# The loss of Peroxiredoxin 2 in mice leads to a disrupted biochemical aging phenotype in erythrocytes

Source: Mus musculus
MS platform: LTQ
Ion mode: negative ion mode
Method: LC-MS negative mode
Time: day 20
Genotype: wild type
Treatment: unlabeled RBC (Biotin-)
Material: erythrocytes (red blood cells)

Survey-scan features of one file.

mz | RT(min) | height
817.8 | 6.23 | 3.2e3
266.2 | 6.23 | 2.7e3
322.8 | 6.23 | 2.6e3
928.0 | 6.23 | 2.4e3
726.8 | 6.23 | 2.2e3
398.6 | 6.23 | 1.2e4
415.3 | 6.23 | 9.2e3
877.5 | 6.23 | 8.6e3
887.1 | 6.23 | 7.5e3
505.4 | 6.23 | 6.5e3
868.4 | 6.23 | 4.7e3
428.9 | 6.23 | 4.6e3
895.9 | 6.23 | 3.8e3
422.5 | 6.23 | 2.9e3
884.3 | 6.24 | 1.5e4
822.4 | 6.24 | 7.5e3
780.4 | 6.24 | 7.2e3
294.4 | 6.24 | 3.3e3
894.0 | 6.24 | 2.7e3
429.9 | 6.24 | 2.7e3
506.4 | 6.25 | 1.1e4
147.1 | 6.25 | 9.8e3
142.3 | 6.25 | 7.3e3
552.6 | 6.25 | 6.5e3
371.9 | 6.25 | 5.0e3
584.2 | 6.25 | 3.9e3
863.5 | 6.25 | 3.9e3
837.0 | 6.25 | 3.9e3
904.9 | 6.25 | 3.5e3
378.4 | 6.25 | 2.3e3
792.5 | 6.25 | 8.9e3
324.4 | 6.25 | 6.2e3
554.5 | 6.25 | 5.7e3
413.3 | 6.25 | 4.5e3
840.2 | 6.25 | 4.4e3
708.2 | 6.25 | 4.1e3
752.7 | 6.25 | 3.0e3
289.1 | 6.25 | 2.3e3
483.5 | 6.25 | 2.3e3
592.9 | 6.25 | 2.2e3
490.5 | 6.25 | 1.7e3
372.9 | 6.26 | 1.3e4
352.5 | 6.26 | 7.6e3
607.0 | 6.26 | 7.4e3
310.5 | 6.26 | 5.7e3
216.9 | 6.26 | 5.1e3
645.9 | 6.26 | 5.1e3
412.6 | 6.26 | 4.8e3
720.7 | 6.26 | 4.4e3
878.6 | 6.26 | 4.3e3
682.1 | 6.26 | 4.2e3
258.4 | 6.26 | 4.1e3
902.6 | 6.26 | 3.8e3
692.6 | 6.26 | 3.2e3
374.8 | 6.26 | 3.2e3
638.9 | 6.26 | 3.0e3
605.9 | 6.26 | 2.8e3
862.9 | 6.26 | 2.8e3
816.4 | 6.26 | 1.9e3
329.2 | 6.27 | 1.3e4
821.2 | 6.27 | 9.1e3
464.4 | 6.27 | 8.3e3
588.6 | 6.27 | 7.6e3
344.2 | 6.27 | 5.8e3
621.6 | 6.27 | 5.0e3
397.5 | 6.27 | 4.9e3
402.0 | 6.27 | 4.7e3
442.7 | 6.27 | 4.4e3
276.3 | 6.27 | 4.2e3
709.0 | 6.27 | 4.0e3
624.8 | 6.27 | 3.1e3
224.1 | 6.27 | 3.1e3
749.6 | 6.27 | 2.6e3
678.8 | 6.27 | 2.5e3
337.3 | 6.27 | 2.2e3
896.4 | 6.27 | 2.0e3
330.6 | 6.28 | 9.8e3
386.8 | 6.28 | 6.0e3
795.3 | 6.28 | 5.9e3
413.7 | 6.28 | 4.3e3
709.7 | 6.28 | 4.2e3
661.8 | 6.28 | 3.9e3
738.4 | 6.28 | 3.5e3
358.1 | 6.28 | 3.3e3
679.8 | 6.28 | 3.0e3
677.7 | 6.28 | 2.8e3
438.3 | 6.28 | 2.7e3
362.6 | 6.28 | 2.7e3
407.7 | 6.28 | 2.7e3
495.3 | 6.28 | 2.1e3
736.7 | 6.28 | 1.9e3
707.1 | 6.28 | 1.5e3
602.9 | 6.28 | 1.3e3
425.3 | 6.28 | 1.1e4
342.7 | 6.28 | 5.5e3
326.6 | 6.28 | 5.5e3
689.6 | 6.28 | 3.4e3
360.3 | 6.28 | 3.1e3
383.5 | 6.28 | 2.6e3
654.1 | 6.28 | 2.6e3
306.3 | 6.28 | 1.6e3
372.2 | 6.29 | 6.0e3
370.9 | 6.29 | 4.0e3
402.7 | 6.29 | 3.4e3
385.5 | 6.29 | 2.2e3
308.3 | 6.29 | 2.1e3
412.3 | 6.30 | 3.2e3
288.3 | 6.30 | 1.8e3
292.3 | 6.30 | 2.8e3
438.7 | 6.30 | 2.4e3
564.8 | 6.30 | 2.0e3
400.9 | 6.31 | 1.1e4
387.5 | 6.31 | 3.7e3
468.5 | 6.31 | 2.8e3
294.2 | 6.31 | 2.6e3
336.4 | 6.31 | 2.6e3
502.4 | 6.31 | 2.5e3
436.7 | 6.31 | 2.0e3
430.3 | 6.31 | 1.9e3
669.9 | 6.31 | 1.5e3
524.3 | 6.32 | 3.1e3
458.6 | 6.32 | 2.6e3
670.7 | 6.32 | 1.6e3
322.6 | 6.32 | 1.5e3
546.1 | 6.32 | 1.4e3
136.2 | 6.32 | 1.2e4
251.2 | 6.32 | 1.0e4
329.5 | 6.32 | 1.0e4
153.2 | 6.32 | 1.0e4
356.7 | 6.32 | 6.9e3
414.5 | 6.32 | 4.4e3
380.2 | 6.32 | 3.6e3
377.3 | 6.32 | 3.5e3
350.5 | 6.32 | 3.1e3
386.6 | 6.32 | 2.5e3
375.6 | 6.32 | 2.2e3
812.3 | 6.32 | 2.2e3
499.5 | 6.32 | 2.0e3
494.8 | 6.32 | 1.9e3
612.8 | 6.32 | 1.9e3
581.7 | 6.32 | 1.7e3
867.8 | 6.32 | 1.6e3
483.0 | 6.32 | 1.5e3
472.5 | 6.32 | 1.5e3
451.7 | 6.32 | 1.5e3
513.6 | 6.32 | 1.3e3
334.6 | 6.33 | 7.8e3
418.4 | 6.33 | 6.1e3
338.3 | 6.33 | 5.0e3
202.2 | 6.33 | 3.8e3
423.3 | 6.33 | 3.5e3
260.1 | 6.33 | 3.5e3
408.1 | 6.33 | 2.9e3
490.9 | 6.33 | 2.0e3
681.6 | 6.33 | 1.5e3
228.4 | 6.34 | 1.3e4
250.5 | 6.34 | 8.6e3
409.6 | 6.34 | 4.1e3
523.3 | 6.34 | 3.9e3
321.6 | 6.34 | 3.0e3
461.7 | 6.34 | 2.9e3
386.1 | 6.34 | 2.8e3
388.8 | 6.34 | 2.5e3
501.7 | 6.34 | 2.3e3
724.4 | 6.34 | 2.2e3
416.1 | 6.34 | 2.1e3
624.0 | 6.34 | 1.8e3
470.1 | 6.34 | 1.8e3
433.0 | 6.34 | 1.8e3
617.5 | 6.34 | 1.7e3
545.2 | 6.34 | 1.4e3
258.9 | 6.35 | 9.1e3
275.1 | 6.35 | 4.0e3
425.7 | 6.35 | 3.7e3
235.2 | 6.35 | 3.4e3
408.8 | 6.35 | 2.9e3
289.3 | 6.35 | 2.9e3
444.4 | 6.35 | 2.7e3
344.1 | 6.35 | 2.5e3
487.0 | 6.35 | 2.4e3
379.5 | 6.35 | 2.3e3
345.9 | 6.35 | 2.2e3
500.5 | 6.35 | 2.0e3
290.2 | 6.35 | 1.6e3
485.3 | 6.35 | 1.6e3
567.8 | 6.35 | 1.3e3
440.4 | 6.35 | 6.3e3
400.3 | 6.35 | 4.7e3
479.3 | 6.35 | 2.5e3
469.3 | 6.35 | 2.4e3
337.5 | 6.35 | 2.4e3
632.4 | 6.35 | 1.6e3
452.4 | 6.35 | 1.6e3
440.8 | 6.36 | 6.0e3
442.8 | 6.36 | 2.7e3
494.3 | 6.36 | 2.5e3
554.7 | 6.36 | 2.4e3
516.5 | 6.36 | 1.8e3
483.6 | 6.36 | 1.5e3
604.5 | 6.36 | 1.4e3
